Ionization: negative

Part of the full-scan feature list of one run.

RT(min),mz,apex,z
0.71,502.914,2.8e2,-
0.71,386.938,2.4e2,-
0.71,387.939,1.3e2,-
0.71,729.870,6.1e1,-
0.72,272.957,6.9e2,-
0.72,288.936,4.1e2,1
0.72,500.916,3.7e2,-
0.72,114.988,3.4e2,-
0.72,402.914,2.9e2,1
0.72,516.893,2.8e2,1
0.72,274.957,2.7e2,-
0.72,273.961,2.5e2,-
0.72,174.956,2.2e2,-
0.72,388.936,1.3e2,-
0.72,630.867,1.3e2,-
0.72,614.894,1.2e2,-
0.72,532.868,1.2e2,-
0.72,730.864,8.3e1,-
0.72,728.872,7.2e1,-
0.72,744.847,7.2e1,-
0.72,115.991,6.8e1,-
0.72,116.987,6.7e1,-
0.72,275.954,6.0e1,-
0.73,304.914,6.2e1,-
0.75,442.882,1.5e2,-
0.76,158.977,7.2e2,1
0.76,242.939,7.1e2,-
0.76,326.900,6.2e2,-
0.76,410.861,5.5e2,-
0.76,145.931,8.0e1,-
0.78,380.840,1.3e3,-
0.78,548.761,1.2e3,-
0.78,464.800,1.1e3,-
0.78,632.720,1.0e3,1
0.78,716.681,9.8e2,-
0.78,800.640,9.6e2,1
0.78,884.604,7.4e2,-
0.78,550.760,6.0e2,-
0.78,718.680,5.8e2,-
0.78,886.600,5.7e2,-
0.78,968.564,5.2e2,-
0.78,1138.489,4.8e2,-
0.78,382.842,4.7e2,-
0.78,466.800,4.6e2,-
0.78,970.569,4.6e2,-
0.78,1054.532,4.6e2,-
0.78,1136.484,3.8e2,-
0.78,1306.409,3.6e2,-
0.78,112.986,2.2e2,-
0.78,280.911,1.8e2,-
0.78,720.678,1.7e2,-
0.78,364.868,1.6e2,-
0.78,616.748,1.6e2,-
0.78,448.827,1.5e2,-
0.78,1053.526,1.4e2,-
0.78,1139.478,1.3e2,-
0.78,700.704,1.3e2,-
0.78,215.045,1.1e2,-
0.78,468.801,7.5e1,-
0.79,212.921,5.7e2,-
0.79,129.965,1.0e2,-
0.79,214.921,9.9e1,-
0.79,1120.517,9.1e1,-
0.79,196.949,7.5e1,-
0.79,762.833,7.0e1,-
0.79,128.958,2.8e3,-
0.79,296.881,1.2e3,1
0.79,808.595,9.0e2,-
0.79,722.638,8.2e2,-
0.79,638.679,8.0e2,-
0.79,892.559,7.4e2,-
0.79,130.959,2.8e2,-
0.79,1310.388,2.0e2,-
0.79,508.943,1.2e2,-
0.80,470.759,7.2e2,-
0.80,728.601,3.9e2,-
0.80,896.528,3.8e2,-
0.80,388.799,2.5e2,-
0.81,257.066,4.8e2,-
0.81,131.083,2.6e2,-
0.82,173.103,8.5e2,-
0.82,104.035,8.1e2,-
0.83,131.046,8.8e2,-
0.84,145.060,1.4e3,-
0.84,132.031,1.3e3,-
0.84,108.904,4.3e2,-
0.84,110.900,2.9e2,-
0.84,127.051,2.8e2,-
0.84,333.058,2.8e2,-
0.85,135.923,1.7e2,-
0.85,128.036,1.6e2,-
0.85,388.766,8.1e1,-
0.85,115.006,6.3e1,-
0.85,162.940,1.2e3,-
0.85,195.051,2.0e2,-
0.85,504.759,1.6e2,-
0.86,197.918,2.7e2,-
0.86,259.022,1.3e2,-
0.86,102.057,7.3e1,-
0.86,350.820,6.3e1,-
0.87,602.997,1.9e2,-
0.88,107.995,6.8e1,-
0.89,353.089,1.6e2,-
0.89,165.040,1.0e2,-
0.89,367.104,6.8e1,-
0.90,478.137,9.4e1,-
0.90,513.118,2.1e2,-
0.90,451.120,1.3e2,-
0.91,261.075,1.2e2,-
0.91,535.034,8.3e1,-
0.92,565.043,7.6e2,-
0.92,606.070,2.1e2,-
0.92,316.741,1.8e2,-
0.92,126.906,1.1e2,-
0.93,575.006,3.9e2,-
0.93,606.063,2.3e2,-
0.94,439.078,2.2e3,-
0.94,781.192,7.0e2,-
0.94,440.087,3.3e2,-
0.94,854.076,3.1e2,-
0.94,1161.258,2.9e2,-
0.94,441.085,1.6e2,-
0.94,405.106,1.4e2,-
0.94,478.984,1.2e2,-
0.94,855.090,1.1e2,-
0.94,1236.140,6.6e1,-
0.95,718.143,5.6e3,1
0.95,880.198,2.2e3,1
0.95,799.062,1.6e3,1
0.95,376.623,1.4e3,-
0.95,341.103,1.3e3,-
0.95,753.077,1.1e3,-
0.95,1060.262,9.8e2,1
0.95,764.136,9.2e2,1
0.95,566.151,5.8e2,1
0.95,601.129,5.8e2,-
0.95,455.995,4.5e2,1
0.95,926.186,4.4e2,1
0.95,683.221,2.8e2,-
0.95,755.077,2.8e2,-
0.95,1039.143,2.2e2,-
0.95,794.039,2.1e2,-
0.95,194.931,2.1e2,-
0.95,501.983,1.9e2,-
0.95,1295.209,1.8e2,-
0.95,1196.190,1.6e2,-
0.95,1475.261,1.4e2,-
0.95,1135.149,1.3e2,-
0.95,673.121,1.3e2,-
0.95,259.018,1.3e2,-
0.95,209.067,1.3e2,-
0.95,1234.142,1.1e2,-
0.95,1158.256,9.7e1,-
0.95,242.079,9.1e1,-
0.95,885.020,7.9e1,-
0.96,791.031,2.4e3,1
0.96,837.019,1.3e3,1
0.96,424.025,1.2e3,-
0.96,423.033,1.1e3,-
0.96,436.043,2.7e2,1
0.96,342.112,2.5e2,-
0.96,503.163,2.3e2,-
0.96,179.056,1.9e2,-
0.96,1252.031,1.3e2,-
0.96,900.093,1.3e2,-
0.96,1004.200,1.3e2,-
0.96,1341.190,1.2e2,-
0.96,426.024,1.1e2,-
0.96,1297.193,1.1e2,-
0.96,1016.135,1.1e2,-
0.96,945.109,9.6e1,-
0.96,973.176,8.3e1,-
0.96,1280.138,6.9e1,-
0.96,603.135,6.3e1,-
0.96,175.024,3.3e2,-
0.96,1206.040,1.3e2,1
0.96,337.079,1.2e2,-
0.96,795.031,1.1e2,-
0.96,917.106,8.6e1,-
0.96,1269.092,6.1e1,-
0.97,476.992,3.8e2,-
0.97,557.948,2.7e2,-
0.97,926.956,1.8e2,-
0.97,540.053,1.8e2,-
0.97,928.963,9.2e1,-
0.97,894.006,8.2e1,-
0.97,1254.011,8.1e1,-
0.97,548.013,7.8e1,-
0.97,955.067,7.7e1,-
0.98,511.960,7.2e2,1
0.98,115.003,2.2e2,-
0.98,892.019,1.5e2,-
0.98,559.944,7.3e1,-
0.99,575.011,1.1e2,-
1.00,647.883,1.6e2,-
1.00,612.935,7.5e1,-
1.01,133.014,2.0e2,-
1.01,436.037,7.2e1,-
1.01,566.043,1.2e2,-
1.01,535.031,7.1e1,-
1.01,342.116,7.1e1,-
1.03,602.996,7.0e1,-
1.05,491.987,7.2e1,1
1.10,793.022,1.2e2,-
1.17,601.132,9.5e1,-
1.18,503.158,1.6e2,-
1.18,358.992,8.2e1,-
1.19,272.088,8.9e1,-
1.21,344.032,1.2e2,-
1.21,358.986,7.8e1,-
1.21,307.081,6.1e1,-
1.23,143.000,5.9e1,-
1.23,175.025,2.6e2,1
1.25,643.159,6.0e1,-
1.31,424.023,1.4e3,-
1.31,423.030,1.4e3,-
1.31,883.003,6.1e2,1
1.31,358.026,3.6e2,-
1.31,845.050,3.2e2,-
1.31,425.032,2.4e2,-
1.31,426.022,1.7e2,-
1.31,557.948,1.3e2,-
1.31,520.943,6.4e1,-
1.35,337.077,2.0e2,1
1.39,167.021,8.0e1,-
1.45,308.076,1.2e2,-
1.45,338.067,8.5e1,-
1.46,358.987,2.9e2,-
1.46,344.032,2.6e2,1
1.46,651.108,1.7e2,-
1.46,637.115,9.5e1,-
1.46,705.036,6.3e1,-
1.47,272.088,3.7e2,-
1.47,288.066,1.4e2,-
1.47,143.047,1.2e2,-
1.47,179.047,7.9e1,-
1.47,160.009,6.8e1,-
1.48,306.071,1.2e3,-
1.48,666.066,3.5e2,1
1.48,307.081,2.4e2,-
1.48,254.079,2.1e2,-
1.48,128.036,1.3e2,-
1.48,669.076,8.3e1,-
1.48,360.992,5.9e1,-
1.49,359.994,2.2e2,-
1.49,705.028,6.6e1,-
1.49,330.037,5.9e1,-
1.50,969.177,8.4e1,1
1.53,540.048,4.3e2,1
1.64,436.038,3.6e2,1
1.69,358.027,6.5e1,-
1.70,515.943,8.6e1,1
1.71,128.036,7.0e1,-
1.73,445.944,6.3e1,-
1.84,330.117,1.3e2,-
1.88,763.202,2.1e2,1
1.88,765.217,6.6e1,-
1.89,664.057,1.0e2,-
1.89,611.136,1.2e3,1
1.89,665.057,1.3e2,-
1.89,180.066,9.2e1,-
1.89,344.043,7.4e1,-
1.90,631.170,6.1e1,-
1.91,513.141,1.9e2,-
1.97,645.182,1.4e2,1
1.98,763.206,2.1e2,-
1.98,515.157,1.7e2,1
2.01,450.053,9.5e1,-
2.02,647.197,2.4e2,1
2.05,685.177,1.2e2,1
2.19,340.126,1.2e2,-
2.22,303.070,1.0e2,-
2.24,500.137,2.4e2,-
2.25,362.025,6.7e1,-
2.31,325.108,6.0e1,-
2.32,536.105,8.4e2,1
2.40,481.056,3.0e2,-
2.40,464.069,2.5e2,-
2.41,224.055,4.3e2,-
2.41,225.062,6.4e1,-
2.43,208.061,1.7e2,-
2.47,303.069,2.8e2,-
2.56,164.071,7.3e1,-
2.59,407.033,1.4e3,-
2.59,408.025,1.4e3,-
2.59,463.045,4.7e2,1
2.59,479.041,2.5e2,-
2.59,406.513,1.8e2,-
2.59,865.970,1.4e2,-
2.59,813.061,9.4e1,-
2.59,338.085,8.4e1,-
2.59,480.038,6.2e1,-
2.60,422.023,6.0e2,-
2.60,504.942,1.9e2,-
2.60,424.020,1.1e2,-
2.60,835.046,9.5e1,-
2.60,477.024,1.7e2,-
2.66,316.076,3.2e2,1
2.66,382.097,1.3e2,-
2.66,414.990,9.8e1,-
2.69,374.057,3.3e2,-
2.70,322.090,1.1e2,-
2.71,218.101,8.0e1,-
2.77,138.056,1.4e2,-
2.83,404.003,1.2e2,1
2.88,478.079,1.8e3,1
2.88,197.045,6.5e1,-
2.97,727.186,3.4e2,1
3.00,345.998,7.6e1,-
3.02,322.094,6.0e1,-
3.14,420.042,6.4e2,-
3.14,436.038,3.8e2,1
3.14,422.039,1.3e2,-
3.15,508.094,3.5e2,1
3.17,323.130,1.5e2,-
3.21,285.059,5.0e2,-
3.21,286.068,8.7e1,-
3.22,161.081,2.3e2,-
3.23,203.080,8.5e1,-
3.31,551.172,1.8e2,1
3.31,343.066,2.0e2,-
3.38,591.018,2.6e2,-
3.39,494.099,2.4e3,-
3.39,495.095,3.8e2,-
3.39,985.208,1.7e2,-
3.39,1038.117,1.0e2,1
3.39,987.209,7.9e1,-
3.40,493.090,2.9e3,-
3.40,940.155,1.1e3,1
3.40,572.061,3.6e2,-
3.40,993.067,3.4e2,-
3.40,428.104,3.1e2,-
3.40,860.199,2.1e2,-
3.40,1441.127,1.8e2,1
3.40,290.983,1.2e2,-
3.40,995.060,1.1e2,-
3.41,447.003,5.0e3,-
3.41,448.036,3.8e3,-
3.41,447.545,2.9e3,-
3.41,447.363,2.0e3,-
3.41,815.149,1.3e3,1
3.41,895.107,1.0e3,1
3.41,450.047,5.2e2,-
3.41,479.043,4.7e2,1
3.41,448.567,1.7e2,-
3.41,933.061,1.5e2,1
3.41,259.014,1.4e2,-
3.41,898.106,1.1e2,-
3.41,1343.167,6.5e1,-
3.41,447.806,6.3e1,-
3.41,813.131,5.9e1,-
3.42,948.017,6.7e2,1
3.42,527.006,5.8e2,1
3.42,1397.085,2.6e2,1
3.42,1024.167,2.5e2,-
3.42,919.076,2.4e2,1
3.42,463.049,2.3e2,-
3.42,1396.074,1.7e2,-
3.42,448.387,1.5e2,-
3.42,545.021,9.7e1,-
3.42,448.826,9.3e1,-
3.42,477.033,8.6e1,-
3.42,248.848,8.5e1,-
3.42,449.419,8.5e1,-
3.42,1046.989,8.2e1,-
3.42,274.992,7.1e1,-
3.42,449.263,6.2e1,-
3.42,449.029,2.6e3,-
3.42,917.091,2.7e2,1
3.42,927.106,1.9e2,-
3.42,241.005,6.4e1,-
3.43,546.978,8.4e1,-
3.43,597.931,6.1e1,-
3.45,223.060,3.1e2,-
3.45,452.055,6.6e1,-
3.51,160.039,8.5e1,1
3.53,388.070,5.1e2,1
3.55,446.112,1.3e2,-
3.56,455.097,7.1e1,-
3.57,755.194,2.8e2,1
3.57,455.091,6.8e1,1
3.61,609.136,5.9e1,-
3.70,299.078,5.9e1,-
3.71,508.094,1.5e2,-
3.71,455.105,7.7e1,1
3.75,739.199,3.8e3,1
3.75,838.126,1.9e2,1
3.75,1133.300,1.1e2,-
3.75,792.107,9.5e1,-
3.75,223.061,8.0e1,-
3.75,837.176,1.0e2,-
3.76,443.999,9.7e1,-
3.81,450.053,8.4e1,-
3.83,447.052,1.1e2,-
3.84,530.033,5.4e2,-
3.84,224.065,1.8e2,-
3.84,501.079,1.2e2,-
3.84,795.190,1.2e2,-
3.84,295.082,1.0e2,-
3.84,811.291,7.5e1,-
